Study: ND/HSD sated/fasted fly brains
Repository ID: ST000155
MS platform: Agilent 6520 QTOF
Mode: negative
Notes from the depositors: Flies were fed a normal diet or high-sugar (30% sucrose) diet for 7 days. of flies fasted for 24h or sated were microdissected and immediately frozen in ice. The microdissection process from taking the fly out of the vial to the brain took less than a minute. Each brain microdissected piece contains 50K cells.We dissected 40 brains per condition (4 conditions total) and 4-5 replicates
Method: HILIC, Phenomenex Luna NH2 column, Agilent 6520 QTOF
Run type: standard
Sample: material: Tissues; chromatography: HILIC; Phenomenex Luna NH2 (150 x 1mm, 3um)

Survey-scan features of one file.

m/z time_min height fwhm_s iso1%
227.201 34.28 9.8e2 41 -
209.934 34.28 9.4e2 12 -
235.181 34.30 8.3e2 26 -
141.015 34.30 6.5e2 10 -
173.077 34.31 7.5e2 9 -
338.896 34.31 7.1e2 7 -
1062.020 34.31 5.2e2 20 -
257.926 34.31 5.0e2 21 -
230.987 34.31 4.9e2 9 -
94.980 34.31 4.8e2 5 -
261.058 34.33 9.9e2 101 -
168.962 34.33 6.2e2 11 -
794.012 34.33 6.1e2 24 -
881.022 34.33 5.8e2 69 -
398.859 34.33 5.7e2 19 -
388.817 34.33 5.0e2 33 -
271.085 34.35 6.8e2 16 -
290.903 34.35 4.9e2 14 -
137.936 34.36 8.3e2 28 -
192.068 34.36 5.4e2 18 -
353.857 34.38 7.2e2 29 -
225.080 34.38 5.1e2 7 -
256.237 34.40 5.8e2 10 -
194.934 34.41 8.4e2 10 -
138.938 34.41 7.4e2 12 -
168.964 34.41 5.7e2 19 -
284.265 34.41 5.5e2 14 -
417.073 34.41 5.0e2 29 -
196.906 34.43 9.0e2 9 -
475.837 34.43 7.6e2 26 -
209.932 34.45 9.0e2 7 -
275.103 34.45 6.4e2 9 -
132.998 34.45 5.8e2 15 -
272.884 34.46 6.3e2 9 -
202.055 34.46 5.2e2 21 -
139.007 34.48 9.8e2 27 -
212.913 34.48 9.2e2 21 -
116.963 34.48 8.1e2 23 -
199.170 34.50 9.1e2 45 -
129.090 34.50 8.7e2 14 -
233.045 34.51 6.8e2 5 -
94.981 34.51 5.5e2 25 -
311.903 34.53 7.2e2 13 -
174.059 34.53 7.1e2 37 -
225.077 34.53 6.4e2 9 -
211.062 34.53 4.9e2 13 -
490.804 34.53 4.8e2 19 -
339.034 34.55 7.8e2 26 -
141.016 34.55 7.4e2 36 -
195.034 34.55 7.1e2 15 -
173.077 34.55 6.8e2 70 -
371.868 34.55 5.5e2 25 -
969.003 34.56 9.9e2 55 -
807.991 34.56 9.5e2 6 -
794.009 34.56 9.3e2 5 -
397.867 34.56 7.0e2 17 -
175.163 34.56 6.4e2 158 -
605.997 34.56 6.3e2 39 -
827.986 34.56 6.2e2 45 -
908.050 34.56 5.9e2 13 -
963.002 34.56 5.7e2 21 -
998.010 34.56 5.6e2 47 -
119.136 34.56 5.6e2 54 -
1003.934 34.56 5.1e2 10 -
984.999 34.56 4.9e2 17 -
261.058 34.58 1.1e3 44 -
1031.979 34.58 9.0e2 29 -
727.992 34.58 8.5e2 35 -
706.993 34.58 7.9e2 34 -
442.867 34.58 5.5e2 12 -
1062.021 34.58 5.1e2 15 -
294.889 34.60 1.0e3 52 -
365.886 34.60 4.9e2 6 -
195.040 34.61 5.3e2 12 -
209.067 34.63 1.1e3 35 -
209.934 34.63 9.6e2 26 -
330.988 34.63 5.8e2 10 -
196.993 34.63 5.8e2 29 -
312.981 34.65 7.3e2 10 -
173.075 34.65 7.1e2 12 -
338.896 34.66 9.1e2 40 -
263.043 34.66 8.4e2 26 -
351.098 34.66 6.0e2 14 -
291.102 34.66 5.4e2 28 -
119.974 34.66 4.8e2 40 -
290.903 34.66 4.7e2 14 -
372.867 34.68 6.8e2 36 -
397.862 34.68 5.8e2 13 -
168.961 34.68 5.3e2 17 -
116.960 34.70 7.5e2 25 -
475.843 34.70 5.5e2 22 -
290.908 34.70 5.2e2 38 -
152.931 34.71 8.7e2 32 -
284.265 34.71 5.6e2 17 -
395.869 34.71 4.8e2 15 -
205.055 34.73 5.0e2 8 -
311.901 34.75 8.5e2 57 -
339.031 34.75 7.6e2 18 -
390.814 34.75 5.4e2 33 -
161.027 34.78 6.6e2 42 -
